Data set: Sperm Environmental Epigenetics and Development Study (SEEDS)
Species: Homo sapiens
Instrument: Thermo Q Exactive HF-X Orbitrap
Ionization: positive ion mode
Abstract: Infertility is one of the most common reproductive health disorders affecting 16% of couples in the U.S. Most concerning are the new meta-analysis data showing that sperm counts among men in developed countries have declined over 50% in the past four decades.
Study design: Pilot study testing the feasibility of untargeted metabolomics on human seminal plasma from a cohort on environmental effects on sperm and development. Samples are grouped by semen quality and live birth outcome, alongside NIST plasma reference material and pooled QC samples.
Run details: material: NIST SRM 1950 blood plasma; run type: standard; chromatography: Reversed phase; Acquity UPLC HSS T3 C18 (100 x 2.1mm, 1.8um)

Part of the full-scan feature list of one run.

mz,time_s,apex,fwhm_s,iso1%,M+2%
626.8495,286,2.3e5,9,-,-
160.0166,286,1.5e5,37,-,-
173.0328,286,1.3e5,26,-,-
108.9589,286,1.3e5,18,-,-
223.0638,288,8.7e6,20,-,-
91.0391,288,6.9e6,43,-,-
188.0708,288,6.6e6,5,-,-
143.0340,288,1.1e6,122,-,-
181.0473,288,1.1e6,8,-,-
123.0442,288,8.1e5,8,-,-
146.0602,288,7.4e5,6,-,-
144.0810,288,5.6e5,6,-,-
174.9915,288,4.6e5,23,-,-
163.9807,288,1.6e5,8,-,-
71.0493,288,1.6e5,20,-,-
117.1023,288,1.6e5,52,-,-
313.1433,288,1.5e5,49,-,-
83.0856,288,1.4e5,14,-,-
83.0104,288,1.4e5,11,-,-
209.9822,288,1.3e5,18,-,-
260.0010,288,1.3e5,15,-,-
297.0461,288,1.3e5,12,-,-
166.9850,289,6.3e6,21,-,-
125.0391,289,4.8e6,124,-,-
196.0030,291,9.5e6,20,-,-
134.1177,291,9.4e6,20,-,-
99.0805,291,7.4e6,255,-,-
145.0497,291,2.1e6,17,8,-
181.0289,291,1.1e6,91,-,-
126.0551,291,7.1e5,12,-,-
163.9801,291,3.1e5,35,-,-
113.0232,291,1.9e5,21,-,-
160.1334,291,1.8e5,12,-,-
72.0445,291,1.7e5,43,-,-
199.0578,293,8.4e5,6,-,-
159.0653,293,2.6e5,17,-,-
146.0966,293,2.4e5,9,-,-
159.1129,293,1.5e5,44,-,-
156.0656,293,1.5e5,57,-,-
157.0839,294,6.3e6,8,-,-
136.0483,294,6.8e5,8,-,-
141.0717,294,3.8e5,279,-,-
207.0178,294,3.7e5,284,-,-
136.0000,294,3.5e5,389,-,-
199.0942,294,2.5e5,14,-,-
173.0245,294,1.9e5,15,-,-
227.0890,294,1.9e5,20,-,-
132.9555,294,1.8e5,92,-,-
84.9597,296,1.0e7,14,-,-
150.9690,296,9.4e6,32,-,-
223.0637,296,8.6e6,103,-,-
166.9849,296,6.3e6,7,-,-
181.0836,296,2.2e6,37,8,-
179.0680,296,1.2e6,43,-,-
123.0441,296,8.3e5,11,-,-
141.0911,296,3.4e5,66,-,-
166.0863,296,3.3e5,18,-,-
117.9348,296,1.9e5,170,-,-
152.9473,296,1.8e5,121,-,-
139.0698,296,1.7e5,17,-,-
239.0586,296,1.6e5,15,-,-
137.9917,296,1.6e5,29,-,-
161.9980,296,1.4e5,12,-,-
139.0480,297,2.3e5,266,-,-
153.0547,297,1.5e5,29,-,-
135.1017,300,1.1e6,15,-,-
139.0504,300,1.2e5,6,-,-
113.0232,301,1.8e5,12,-,-
182.0790,303,5.0e5,8,-,-
160.0970,303,2.9e5,11,-,-
203.0540,305,6.2e6,6,-,-
246.1701,305,3.9e6,5,-,-
126.0551,305,7.0e5,12,-,-
185.1151,305,3.8e5,11,-,-
162.0157,305,1.7e5,17,-,-
152.0082,305,1.7e5,6,-,-
116.1435,305,1.7e5,18,-,-
108.0444,305,1.4e5,29,-,-
84.9598,306,1.1e7,9,-,-
104.1071,306,7.1e6,431,-,-
145.0497,306,1.9e6,235,-,-
123.0442,306,8.0e5,8,-,-
164.9872,306,6.9e5,9,-,-
149.0159,306,2.8e5,47,-,-
626.8497,306,2.3e5,21,-,-
163.9807,306,1.8e5,27,-,-
168.0632,306,1.3e5,11,-,-
114.0915,308,4.2e6,32,-,-
136.0735,308,2.4e6,8,-,-
158.1177,308,2.2e6,6,-,-
143.0816,308,1.2e5,9,-,-
134.1177,309,9.9e6,9,-,-
174.9914,309,4.1e5,9,-,-
152.0082,309,1.8e5,6,-,-
261.1308,311,5.3e6,5,-,-
126.0551,311,7.7e5,11,-,-
119.0217,311,2.5e5,266,-,-
130.1592,312,1.1e6,24,-,-
103.0948,312,1.7e5,41,-,-
103.0615,312,1.5e5,26,-,-
116.9841,314,6.0e5,43,-,-
71.0492,314,1.3e5,32,-,-
175.0342,315,7.0e6,6,-,-
158.0966,315,6.4e5,18,-,-
152.0077,315,2.3e5,9,-,-
113.0232,315,1.6e5,28,-,-
139.0504,315,1.6e5,22,-,-
151.0731,317,5.3e5,63,-,-
181.0494,317,2.8e5,58,-,-
191.0002,317,2.3e5,158,-,-
91.0948,317,1.8e5,98,-,-
126.9816,317,1.4e5,8,-,-
153.0547,317,1.4e5,9,-,-
166.0863,318,2.9e5,20,-,-
253.1045,318,2.3e5,26,-,-
137.0009,318,1.6e5,106,-,-
183.0267,318,1.6e5,51,-,-
161.0962,318,1.5e5,23,-,-
160.1334,318,1.5e5,37,-,-
221.0785,320,1.8e5,35,-,-
205.0156,320,1.5e5,26,-,-
83.0216,321,4.9e6,351,-,-
162.9914,321,3.2e6,437,-,-
124.0735,323,1.1e6,44,-,-
164.9886,323,3.3e5,46,-,-
152.0082,323,1.9e5,17,-,-
191.0679,323,1.8e5,11,-,-
163.9806,323,1.7e5,14,-,-
173.0337,323,1.4e5,20,-,-
131.0705,323,1.4e5,40,-,-
126.0551,324,6.9e5,20,-,-
127.0503,324,3.7e5,60,-,-
182.0789,324,2.2e5,23,-,-
185.9742,324,2.2e5,19,-,-
108.0442,324,1.5e5,26,-,-
137.9925,324,1.5e5,19,-,-
72.0445,324,1.5e5,12,-,-
205.0836,324,1.4e5,11,-,-
160.0969,324,1.2e5,9,-,-
203.0508,326,1.7e6,5,-,-
95.0492,326,9.6e5,6,-,-
109.0649,326,9.0e5,6,-,-
174.9915,326,4.5e5,69,-,-
136.1123,326,1.5e5,48,-,-
109.0286,326,1.4e5,20,-,-
255.9697,326,1.3e5,22,-,-
239.0889,326,1.2e5,12,-,-
121.9887,328,3.3e5,533,-,-
181.0488,328,2.2e5,23,-,-
143.1068,328,2.0e5,71,-,-
172.9923,328,1.7e5,29,-,-
297.0460,328,1.7e5,11,-,-
83.0856,328,1.5e5,32,-,-
159.1129,328,1.3e5,9,-,-
84.9597,329,1.0e7,29,-,-
166.9850,329,8.0e6,32,-,-
288.1804,329,8.7e5,5,-,-
183.0993,329,6.2e5,15,-,-
207.0625,331,3.1e5,8,-,-
136.9544,331,3.0e5,61,-,-
141.0660,331,2.0e5,223,-,-
189.0159,332,2.0e5,15,-,-
116.9841,334,5.3e5,12,-,-
137.9913,335,1.4e5,26,-,-
142.9495,335,1.3e5,11,-,-
175.0343,337,7.0e6,6,-,-
248.0341,337,8.4e5,6,-,-
166.0863,337,3.2e5,45,-,-
181.0494,337,2.7e5,32,-,-
185.0786,337,1.9e5,42,-,-
163.0056,337,1.6e5,46,-,-
129.1024,337,1.6e5,67,-,-
143.0816,337,1.2e5,12,-,-
123.0442,338,9.3e5,54,-,-
125.0599,338,4.1e5,38,-,-
152.0076,338,1.9e5,14,-,-
287.1002,341,9.3e6,5,-,-
130.0501,341,4.1e6,6,-,-
136.0758,341,4.2e5,9,-,-
147.0766,341,3.6e5,9,-,-
654.8816,341,1.5e5,8,-,-
161.0122,343,3.2e6,124,-,-
169.0472,343,1.6e6,6,-,-
197.0786,343,1.5e6,60,-,-
156.0810,343,3.9e5,11,-,-
225.0733,343,2.6e5,71,-,-
211.1442,343,2.5e5,26,-,-
179.9920,343,1.5e5,54,-,-
166.9850,344,8.3e6,15,-,-
156.1020,344,2.2e5,103,-,-
203.2231,344,1.4e5,17,-,-
73.0648,346,8.6e6,124,-,-
116.1435,346,1.8e5,17,-,-
116.9893,346,1.8e5,14,-,-
142.0500,346,1.6e5,15,-,-
91.0391,347,8.3e6,141,-,-
235.0941,347,8.1e5,15,-,-
163.9807,347,1.7e5,11,-,-
82.9449,347,1.6e5,21,-,-
75.0999,347,1.5e5,28,-,-
